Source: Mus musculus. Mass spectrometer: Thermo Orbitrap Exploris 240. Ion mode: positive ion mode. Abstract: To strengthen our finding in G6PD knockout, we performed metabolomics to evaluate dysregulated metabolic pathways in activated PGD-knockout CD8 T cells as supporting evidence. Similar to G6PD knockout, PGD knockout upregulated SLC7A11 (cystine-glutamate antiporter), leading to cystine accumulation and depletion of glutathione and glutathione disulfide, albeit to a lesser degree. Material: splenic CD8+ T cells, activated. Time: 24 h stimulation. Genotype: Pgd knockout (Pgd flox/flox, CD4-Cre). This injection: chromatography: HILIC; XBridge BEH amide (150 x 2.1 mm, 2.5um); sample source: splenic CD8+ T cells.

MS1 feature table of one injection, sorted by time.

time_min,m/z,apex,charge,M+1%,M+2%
9.90,162.076,3.7e4,-,-,-
9.92,120.090,8.0e4,-,-,-
9.92,432.098,6.4e4,1,19,-
9.92,202.155,5.5e4,-,-,-
9.92,235.165,4.7e4,-,-,-
9.92,332.095,4.5e4,-,-,-
9.92,233.078,3.9e4,-,-,-
9.94,178.086,2.0e5,1,6,11
9.94,163.968,2.0e5,-,-,-
9.94,354.077,1.7e5,1,13,-
9.94,177.136,7.4e4,-,-,-
9.94,237.944,5.8e4,-,-,-
9.94,307.026,5.3e4,-,-,-
9.94,142.035,3.9e4,-,-,-
9.96,157.974,1.1e5,-,-,-
9.96,298.205,6.3e4,-,-,-
9.96,208.990,3.6e4,-,-,-
9.98,152.032,6.2e5,-,-,-
9.98,140.002,4.6e5,1,3,-
9.98,165.051,1.3e5,-,-,-
9.98,200.996,9.8e4,-,-,-
9.98,277.104,7.3e4,1,12,-
9.98,176.135,5.7e4,-,-,-
9.98,159.970,3.7e4,-,-,-
9.98,256.939,3.4e4,-,-,-
9.99,196.918,8.0e4,-,-,-
9.99,176.135,6.6e4,-,-,-
9.99,175.001,5.2e4,-,-,-
9.99,355.087,3.8e4,-,-,-
9.99,321.131,3.8e4,-,-,-
10.01,130.050,6.0e5,1,3,-
10.01,797.244,4.9e5,1,33,9
10.01,164.070,5.9e4,-,-,-
10.01,477.102,4.8e4,-,-,-
10.01,393.159,3.6e4,1,21,-
10.03,259.092,3.6e5,1,8,-
10.03,813.218,2.0e5,1,34,10
10.03,168.006,1.7e5,-,-,-
10.03,461.125,6.1e4,1,22,13
10.03,413.083,6.0e4,1,13,-
10.05,391.101,7.0e4,1,15,-
10.07,204.063,1.1e5,1,8,-
10.07,228.018,4.7e4,-,-,-
10.07,153.035,3.6e4,-,-,-
10.09,174.014,4.2e5,-,-,-
10.09,241.989,4.0e4,-,-,-
10.14,126.022,3.2e5,-,-,-
10.17,140.002,4.7e5,-,-,-
10.19,136.076,4.1e5,-,-,-
10.19,169.986,1.4e5,-,-,-
10.19,528.123,3.9e4,-,-,-
10.21,132.102,6.8e5,-,-,-
10.21,183.084,3.2e5,1,2,-
10.21,199.001,3.2e5,-,-,-
10.21,219.026,9.3e4,-,-,-
10.21,299.028,8.5e4,-,-,-
10.21,123.044,6.3e4,-,-,-
10.21,206.991,6.0e4,1,8,-
10.21,321.010,4.8e4,-,-,-
10.21,147.044,4.8e4,-,-,-
10.24,297.202,6.0e5,-,-,-
10.24,169.986,2.7e5,-,-,-
10.24,245.124,1.9e5,1,6,-
10.24,341.228,1.5e5,-,-,-
10.24,226.045,7.3e4,-,-,-
10.24,279.038,5.3e4,-,-,-
10.26,130.097,9.6e4,-,-,-
10.26,184.045,8.9e4,1,7,-
10.26,267.968,6.8e4,-,-,-
10.26,269.966,6.0e4,-,-,-
10.26,158.996,5.8e4,-,-,-
10.26,182.068,3.8e4,-,-,-
10.29,148.004,4.9e5,-,-,-
10.29,204.995,1.6e5,-,-,-
10.29,124.024,9.0e4,1,10,-
10.29,157.017,7.1e4,-,-,-
10.31,140.002,5.2e5,-,-,-
10.31,206.056,6.5e4,-,-,-
10.34,181.029,1.9e5,-,-,-
10.34,350.049,1.1e5,-,-,-
10.36,139.123,1.9e5,-,-,-
10.36,184.075,7.9e4,-,-,-
10.36,357.088,6.3e4,1,15,-
10.39,144.982,5.9e5,-,-,-
10.39,475.063,8.0e4,-,-,-
10.39,328.067,5.1e4,-,-,-
10.39,687.215,4.3e4,1,35,-
10.39,383.116,3.5e4,-,-,-
10.41,393.159,2.3e5,1,17,4
10.41,444.125,1.2e5,1,19,8
10.41,323.077,9.0e4,-,-,-
10.44,169.986,3.4e5,-,-,-
10.44,201.984,2.6e5,-,-,-
10.44,162.009,1.4e5,-,-,-
10.44,316.982,6.9e4,-,-,-
10.44,441.997,6.7e4,-,-,-
10.44,186.008,5.0e4,-,-,-
10.44,185.959,4.8e4,-,-,-
10.46,220.007,1.9e5,-,-,-
10.46,420.015,1.5e5,-,-,-
